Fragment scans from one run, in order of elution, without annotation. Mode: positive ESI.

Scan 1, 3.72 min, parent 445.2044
-----
153.065	304
184.065	190
193.081	190
193.120	183
233.088	183
247.091	265
249.152	208
273.178	240
274.082	186
275.108	247
275.131	226
303.078	208
309.074	276
327.119	208
356.156	254
364.255	215
394.261	200
407.210	175
411.246	186
427.233	197
442.300	186
445.202	999
-----

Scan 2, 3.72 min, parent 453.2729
-----
123.044	159
133.084	188
179.069	116
193.118	159
215.128	999
221.140	190
227.126	120
239.091	108
259.155	355
260.162	192
296.151	155
298.248	108
303.178	394
309.161	180
311.185	114
347.212	137
348.213	129
365.160	151
435.262	466
451.184	139
451.264	500
453.278	719
-----

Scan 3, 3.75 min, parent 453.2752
-----
87.043	149
161.057	249
162.067	151
170.100	136
191.068	145
203.072	198
215.126	145
247.073	145
251.125	159
263.161	157
269.154	179
279.018	136
299.085	217
309.148	162
335.178	166
369.094	123
403.224	123
435.259	274
435.996	134
436.257	136
451.263	999
453.274	525
-----

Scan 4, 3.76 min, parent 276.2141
-----
87.043	999
161.126	348
176.044	276
189.125	408
197.005	92
213.134	355
217.081	460
229.988	302
232.181	552
233.125	263
236.108	250
249.106	329
260.199	394
270.123	644
-----

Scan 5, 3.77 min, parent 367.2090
-----
96.052	54
143.081	47
176.068	81
195.128	59
236.128	74
249.053	106
249.183	49
251.122	48
252.140	56
267.153	266
277.029	58
282.066	55
283.199	76
293.175	72
294.005	49
309.224	91
343.086	53
354.117	92
365.145	228
365.193	340
365.223	199
367.204	999
-----

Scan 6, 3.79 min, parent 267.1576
-----
81.069	724
95.089	999
131.083	912
139.038	593
149.098	767
225.118	984
225.212	608
249.111	651
255.779	290
265.148	680
265.248	174
-----

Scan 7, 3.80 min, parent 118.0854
-----
99.949	118
118.087	999
-----

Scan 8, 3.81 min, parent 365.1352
-----
93.068	119
147.001	154
161.097	127
167.067	102
179.105	142
217.136	97
251.158	80
265.136	116
282.144	87
283.070	72
295.167	112
303.030	121
323.188	108
325.052	83
327.243	80
331.201	97
347.190	74
349.198	148
349.226	74
363.181	70
363.215	108
365.137	999
-----

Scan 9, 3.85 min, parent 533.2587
-----
117.093	147
131.073	150
133.083	442
167.022	205
176.083	170
177.111	999
179.121	165
197.074	152
210.116	182
225.113	147
237.147	170
239.174	157
253.136	167
254.142	167
265.137	145
307.150	167
309.193	185
337.116	175
362.204	190
375.132	175
434.285	165
531.286	240
-----

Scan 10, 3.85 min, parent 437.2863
-----
121.061	103
189.099	90
195.060	91
210.082	121
223.129	99
251.124	78
252.128	86
267.161	132
271.108	85
333.168	90
333.205	101
337.186	81
344.192	163
379.213	111
381.269	83
400.218	95
419.256	78
420.225	86
435.191	183
435.231	245
435.272	556
437.289	999
-----

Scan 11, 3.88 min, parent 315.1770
-----
105.042	28
125.061	99
149.058	431
150.059	104
167.113	87
176.038	74
183.136	118
184.905	30
218.161	95
221.156	115
231.011	67
254.102	87
268.159	123
269.095	84
277.852	40
279.159	64
281.135	44
289.180	114
295.198	94
296.190	91
297.119	44
315.176	999
-----

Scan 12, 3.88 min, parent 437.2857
-----
147.080	68
155.992	52
167.068	54
169.119	65
183.092	52
187.100	59
191.102	65
233.068	76
245.152	71
270.124	52
278.097	51
309.106	57
348.141	55
351.234	65
369.143	55
377.229	83
417.245	56
418.255	79
419.081	53
435.215	114
435.271	354
437.284	999
-----

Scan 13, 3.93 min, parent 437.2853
-----
133.091	184
169.106	184
177.134	170
185.065	143
199.131	216
202.124	243
215.126	149
218.149	273
223.033	197
223.130	149
233.072	146
251.156	151
251.174	200
307.100	151
321.144	186
341.241	170
365.257	162
377.241	165
393.220	211
419.283	170
435.198	173
435.273	999
-----

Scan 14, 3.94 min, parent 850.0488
-----
107.047	53
169.088	53
203.104	79
207.064	95
209.086	66
227.929	93
229.926	53
245.948	60
252.983	47
253.141	49
258.959	52
259.948	60
265.013	46
269.147	50
297.198	51
409.264	54
437.280	52
675.970	65
695.966	55
808.003	999
809.010	124
850.057	385
-----

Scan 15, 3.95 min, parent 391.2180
-----
133.084	459
168.065	418
189.136	540
191.114	581
215.176	393
219.177	409
235.097	377
277.175	450
283.148	467
292.180	418
309.221	426
329.177	467
330.176	401
341.130	409
349.125	360
354.256	401
354.276	475
355.197	418
361.159	368
372.289	377
373.226	999
389.194	680
-----

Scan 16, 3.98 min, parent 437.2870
-----
109.101	55
162.072	47
167.064	34
173.078	53
199.132	37
201.128	36
203.138	53
225.105	47
227.080	34
237.113	41
238.139	34
261.099	36
304.204	48
307.144	38
377.190	36
402.284	33
419.280	148
420.200	37
435.179	47
435.231	88
435.269	107
437.286	999
-----

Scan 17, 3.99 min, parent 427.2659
-----
119.086	75
125.095	74
139.115	60
143.111	82
151.071	84
168.056	98
169.082	68
179.066	58
193.121	128
221.117	62
225.150	54
228.134	70
237.149	54
256.063	56
265.151	102
337.136	74
353.245	55
377.271	73
393.232	56
425.238	126
425.268	82
427.263	999
-----

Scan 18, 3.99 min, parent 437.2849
-----
101.053	116
123.044	102
147.040	102
156.084	119
167.065	123
169.115	144
191.069	119
199.114	107
209.085	144
211.137	135
229.144	217
230.157	126
269.077	124
277.172	89
284.169	140
321.172	128
339.190	103
417.245	154
419.272	203
420.166	140
435.277	850
437.284	999
-----

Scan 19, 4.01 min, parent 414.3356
-----
123.046	41
149.093	43
153.055	62
163.041	47
163.113	40
173.061	40
183.101	59
185.134	75
193.083	48
193.122	75
232.200	44
245.137	58
249.156	68
252.180	78
275.144	78
314.210	52
339.126	43
374.184	46
378.239	64
396.210	52
412.281	71
414.334	999
-----

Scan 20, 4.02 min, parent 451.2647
-----
137.033	90
161.056	79
161.088	79
189.083	88
195.121	118
225.105	160
243.993	77
265.139	124
321.209	99
335.179	117
347.218	75
379.195	91
393.226	126
399.294	75
404.222	103
417.264	99
419.249	87
431.244	126
433.246	107
434.235	95
449.252	394
451.265	999
-----

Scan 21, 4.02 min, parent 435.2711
-----
141.133	78
179.074	64
179.103	51
197.126	56
209.074	48
210.128	52
233.068	54
233.092	55
234.081	51
261.097	93
281.134	60
307.196	54
327.000	50
335.187	50
345.239	68
354.199	49
377.233	83
407.429	62
417.226	58
417.262	113
433.255	145
435.271	999
-----

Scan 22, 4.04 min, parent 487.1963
-----
157.071	49
177.055	65
178.060	51
187.074	65
191.071	43
261.110	193
265.127	56
325.143	999
326.148	335
473.282	48
485.224	46
-----

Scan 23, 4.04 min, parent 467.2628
-----
93.045	184
121.036	275
147.113	152
153.070	201
192.072	155
195.093	255
201.112	182
203.075	218
207.109	182
209.115	157
213.163	172
234.069	189
251.093	184
251.124	437
251.157	152
257.116	167
351.173	223
450.264	204
465.241	604
465.286	241
465.367	211
467.264	999
-----

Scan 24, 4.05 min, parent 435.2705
-----
99.043	104
183.097	57
184.123	64
197.010	67
201.087	64
207.070	61
209.075	70
213.106	90
219.061	70
219.097	70
231.120	64
236.160	63
261.109	91
261.145	86
302.805	61
335.175	61
399.229	72
418.252	58
432.225	71
433.216	91
433.260	165
435.272	999
-----

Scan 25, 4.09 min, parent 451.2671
-----
133.085	63
163.113	58
167.073	68
177.114	81
185.095	75
209.077	92
233.116	70
245.123	83
251.129	96
253.062	65
261.113	96
265.146	79
309.169	164
335.185	239
336.177	77
349.210	71
377.209	106
393.225	124
434.264	81
448.293	159
449.253	275
451.269	999
-----

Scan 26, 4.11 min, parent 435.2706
-----
99.078	56
142.093	54
173.136	77
177.057	78
189.104	49
195.115	53
208.074	61
228.143	52
228.997	49
269.130	51
319.148	56
335.173	96
338.078	50
391.255	52
401.218	73
402.227	50
416.278	52
417.251	55
433.217	75
433.256	160
433.300	54
435.272	999
-----

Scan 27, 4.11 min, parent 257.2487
-----
99.080	189
105.031	181
107.068	169
117.088	571
118.092	157
139.103	198
163.074	999
164.072	242
201.158	186
212.209	157
231.167	198
234.093	52
239.130	769
240.121	122
240.141	207
-----

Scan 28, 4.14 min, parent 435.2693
-----
156.058	58
157.098	81
167.068	65
189.109	59
202.171	65
203.150	75
208.073	92
209.080	57
225.170	82
227.129	114
236.104	65
249.149	93
251.129	68
261.104	58
262.096	78
278.192	71
301.143	82
417.255	57
433.218	107
433.256	93
433.304	72
435.269	999
-----

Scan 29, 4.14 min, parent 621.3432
-----
133.087	274
175.092	189
227.926	310
229.921	296
243.942	215
261.109	240
269.936	224
278.189	246
287.949	216
290.920	230
331.958	270
351.961	320
353.220	210
393.963	314
413.981	193
455.986	187
475.994	197
477.981	226
540.006	767
558.036	209
619.382	205
621.344	999
-----

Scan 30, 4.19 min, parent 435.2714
-----
99.052	49
121.096	47
133.090	56
144.057	42
161.053	49
186.017	50
195.998	42
201.116	73
226.074	47
291.148	49
294.144	65
311.333	47
319.224	47
377.190	46
377.233	50
397.482	50
400.266	61
401.213	74
418.271	56
433.265	142
433.298	78
435.273	999
-----

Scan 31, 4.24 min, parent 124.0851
-----
123.078	210
124.087	999
-----

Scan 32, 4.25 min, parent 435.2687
-----
143.049	82
155.070	69
165.056	77
166.069	91
167.068	94
179.024	74
181.050	346
191.073	152
197.083	77
226.083	165
239.085	82
241.145	79
243.157	80
249.173	75
251.135	69
317.144	92
351.176	71
373.199	82
417.263	122
419.283	85
433.258	269
435.275	999
-----

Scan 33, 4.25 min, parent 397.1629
-----
152.045	106
163.043	241
167.106	128
175.038	999
176.046	355
188.152	98
189.064	134
207.055	100
225.119	112
229.055	134
243.192	154
245.117	971
246.098	140
249.058	168
300.183	100
309.160	132
327.089	185
345.241	114
377.168	100
395.213	215
395.279	401
397.166	856
-----

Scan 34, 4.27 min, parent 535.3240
-----
139.121	95
159.117	97
166.065	105
179.117	123
191.107	93
200.123	110
223.083	112
252.127	135
266.999	93
309.168	117
310.169	113
321.182	102
331.214	143
335.148	95
347.184	102
452.937	97
458.262	98
475.311	98
518.321	95
533.260	105
533.306	222
535.324	999
-----

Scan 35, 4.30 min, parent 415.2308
-----
99.042	168
125.095	238
167.056	121
168.057	165
171.099	149
180.073	133
181.050	256
184.073	135
189.117	398
197.155	177
227.129	314
235.136	158
241.020	158
241.141	128
251.157	142
267.177	126
305.167	130
375.257	142
379.257	205
397.233	130
413.258	156
415.233	999
-----

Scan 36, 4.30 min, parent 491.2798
-----
133.071	186
133.101	225
135.120	180
149.100	169
179.084	186
189.022	180
199.143	178
228.134	300
245.142	244
261.117	222
267.138	166
275.135	189
285.186	169
335.193	216
407.191	219
417.269	225
431.228	189
440.246	183
488.216	172
489.236	186
489.296	283
491.276	999
-----

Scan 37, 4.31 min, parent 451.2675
-----
161.098	197
175.113	399
183.094	476
189.111	197
207.062	194
208.108	201
209.151	248
233.078	705
234.077	542
245.139	321
259.153	217
291.153	352
309.164	352
327.036	213
354.182	205
391.202	279
392.267	267
415.236	279
433.239	352
449.247	844
449.290	310
451.265	999
-----

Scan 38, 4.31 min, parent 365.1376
-----
95.081	210
123.087	187
125.066	151
135.084	171
139.063	145
149.028	168
167.073	201
179.063	187
183.100	210
222.109	120
223.084	145
223.210	218
226.975	160
235.133	168
249.149	126
294.106	148
331.189	151
333.123	129
363.182	383
363.208	719
363.252	168
365.139	999
-----

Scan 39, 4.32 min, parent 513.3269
-----
95.074	177
127.074	158
131.072	177
133.083	381
143.107	999
147.067	199
176.108	144
187.102	163
193.117	201
207.134	150
211.074	166
223.136	166
235.097	237
243.037	196
253.106	180
283.155	174
349.195	199
416.262	152
459.275	150
489.035	177
493.327	147
513.327	234
-----

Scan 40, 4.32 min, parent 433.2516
-----
121.096	131
127.107	140
189.113	158
195.209	164
208.082	158
220.100	136
227.126	239
234.149	177
246.136	162
251.160	147
253.055	131
259.150	182
261.187	123
297.156	140
312.192	140
317.183	254
365.205	140
385.220	129
415.260	197
429.925	123
431.234	199
433.256	999
-----

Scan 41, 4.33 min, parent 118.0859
-----
118.085	999
118.124	158
118.352	180
-----

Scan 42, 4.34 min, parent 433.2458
-----
93.067	114
125.094	137
151.074	117
166.022	135
171.098	230
179.066	111
189.120	172
196.002	132
196.075	142
227.128	941
235.124	119
245.138	999
261.144	116
311.106	134
335.180	137
387.308	116
397.239	165
415.231	987
416.243	291
417.260	122
418.238	135
431.250	206
-----

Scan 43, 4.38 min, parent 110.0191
-----
87.002	116
92.950	109
98.514	999
99.514	86
-----

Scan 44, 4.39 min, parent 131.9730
-----
86.098	999
113.963	701
-----

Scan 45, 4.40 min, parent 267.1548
-----
97.099	97
105.064	116
137.136	126
171.128	131
175.114	237
185.114	87
226.161	216
239.970	121
244.275	29
249.144	300
251.236	53
267.153	999
-----

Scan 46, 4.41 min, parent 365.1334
-----
99.082	116
125.094	98
151.080	141
165.093	107
167.071	114
179.102	91
186.984	118
197.116	112
209.055	150
211.064	130
249.036	96
249.117	146
277.203	127
292.106	109
322.160	148
322.236	96
347.217	116
348.180	180
349.199	107
363.177	109
363.223	255
365.137	999
-----

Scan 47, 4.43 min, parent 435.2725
-----
143.100	126
151.067	134
155.081	124
159.077	136
175.143	124
181.979	126
202.117	173
209.076	157
209.126	144
224.121	134
234.124	157
235.129	165
251.990	252
290.173	147
321.209	196
360.194	188
361.212	162
418.271	136
420.079	131
422.182	142
433.251	999
435.268	909
-----

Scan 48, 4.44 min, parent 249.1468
-----
101.099	853
115.958	758
133.971	689
138.139	164
165.978	439
180.973	517
187.077	319
189.108	379
245.961	594
249.148	999
-----

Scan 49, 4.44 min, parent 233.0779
-----
201.107	162
215.123	205
217.110	347
233.075	999
-----

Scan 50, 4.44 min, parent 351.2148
-----
93.071	172
109.067	114
156.108	116
159.077	131
167.087	164
184.076	133
199.145	199
277.035	100
291.143	77
293.202	73
295.172	108
304.085	37
309.123	23
317.221	114
327.168	50
328.165	110
332.187	106
333.165	116
349.180	271
349.235	164
351.214	999
-----

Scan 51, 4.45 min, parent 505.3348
-----
103.074	235
122.073	258
133.081	225
177.119	218
201.105	251
205.120	221
217.107	201
221.063	238
279.212	221
297.026	245
325.213	215
327.178	231
331.166	228
345.270	208
389.214	282
393.223	248
403.231	339
407.198	218
484.297	282
503.294	741
503.347	201
505.340	999
-----

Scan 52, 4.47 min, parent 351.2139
-----
133.059	120
150.085	65
171.073	87
226.182	136
254.889	102
263.201	67
267.067	55
275.158	94
277.267	134
279.165	87
289.169	90
290.170	171
293.177	79
295.184	114
303.188	98
304.152	37
308.150	122
327.158	191
335.186	90
343.268	110
349.196	222
351.210	999
-----

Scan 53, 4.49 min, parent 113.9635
-----
100.942	713
108.957	999
-----

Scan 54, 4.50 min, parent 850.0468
-----
93.072	61
163.116	53
174.000	61
175.982	59
177.113	79
179.108	53
187.101	58
220.124	74
235.165	53
248.922	62
319.933	84
340.931	60
431.937	81
432.931	66
439.228	57
447.237	54
563.963	128
676.965	70
807.996	999
809.005	279
809.998	60
850.046	386
-----

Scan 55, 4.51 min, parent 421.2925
-----
99.045	44
109.063	46
143.113	44
145.098	55
161.130	50
185.050	45
202.050	36
206.084	42
207.099	61
215.139	54
227.055	37
236.164	54
249.148	38
273.236	39
275.157	44
291.158	39
320.248	39
323.139	55
361.249	60
419.234	196
419.278	152
421.292	999
-----

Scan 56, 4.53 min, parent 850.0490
-----
583.964	47
655.987	50
675.983	88
676.994	42
807.998	999
809.008	121
850.051	407
-----

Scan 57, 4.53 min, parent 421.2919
-----
123.043	65
171.094	48
213.112	51
219.175	30
226.187	58
242.179	35
253.159	42
290.206	43
311.192	84
349.222	54
356.191	56
368.276	35
375.217	47
380.133	55
387.175	46
391.209	40
392.196	37
403.208	41
403.291	43
419.186	34
419.268	128
421.291	999
-----

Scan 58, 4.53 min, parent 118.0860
-----
118.047	120
118.085	999
118.120	120
-----

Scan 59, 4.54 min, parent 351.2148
-----
111.079	87
149.128	71
209.122	126
223.094	49
223.201	98
230.142	94
233.113	66
234.089	102
246.154	135
249.160	88
289.187	51
305.174	75
333.207	64
333.314	77
335.205	68
335.228	62
349.207	169
351.212	999
-----

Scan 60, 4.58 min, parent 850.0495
-----
195.077	52
245.143	54
288.003	69
313.240	53
319.933	61
325.110	61
359.942	86
384.104	69
452.135	63
494.989	54
519.325	55
543.960	120
552.675	53
563.977	67
655.930	54
655.978	75
675.982	140
695.996	73
808.002	999
808.998	215
809.075	88
850.050	307
-----

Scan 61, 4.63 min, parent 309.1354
-----
95.087	412
138.999	206
153.031	271
161.099	225
162.065	214
171.072	179
173.117	164
189.021	175
239.112	160
240.116	206
249.077	69
265.214	221
266.040	141
267.153	187
291.150	130
307.188	233
309.139	999
-----

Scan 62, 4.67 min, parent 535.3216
-----
109.068	91
119.085	104
133.026	96
177.118	107
189.045	90
193.090	126
225.123	96
247.137	97
281.110	146
365.103	97
393.226	108
415.250	96
419.248	171
420.258	93
431.239	90
438.138	94
477.271	101
518.345	119
532.300	129
533.281	313
533.314	281
535.323	999
-----

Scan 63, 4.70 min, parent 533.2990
-----
165.086	172
169.119	135
179.109	135
184.071	571
209.115	126
213.146	142
249.111	192
283.172	195
284.096	131
291.123	147
317.133	186
325.141	151
335.172	165
419.235	131
475.271	131
477.267	165
483.329	128
515.260	165
518.313	147
531.255	170
531.317	394
533.293	999
-----

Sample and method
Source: Homo sapiens
MS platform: maXis
Study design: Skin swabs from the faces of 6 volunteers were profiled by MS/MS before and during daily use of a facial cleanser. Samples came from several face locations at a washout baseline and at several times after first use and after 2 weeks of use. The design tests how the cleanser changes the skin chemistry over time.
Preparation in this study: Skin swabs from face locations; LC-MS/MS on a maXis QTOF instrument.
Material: facial skin swab
Time: end of washout, week 4
Treatment: no cleanser (washout, water only)
Dataset: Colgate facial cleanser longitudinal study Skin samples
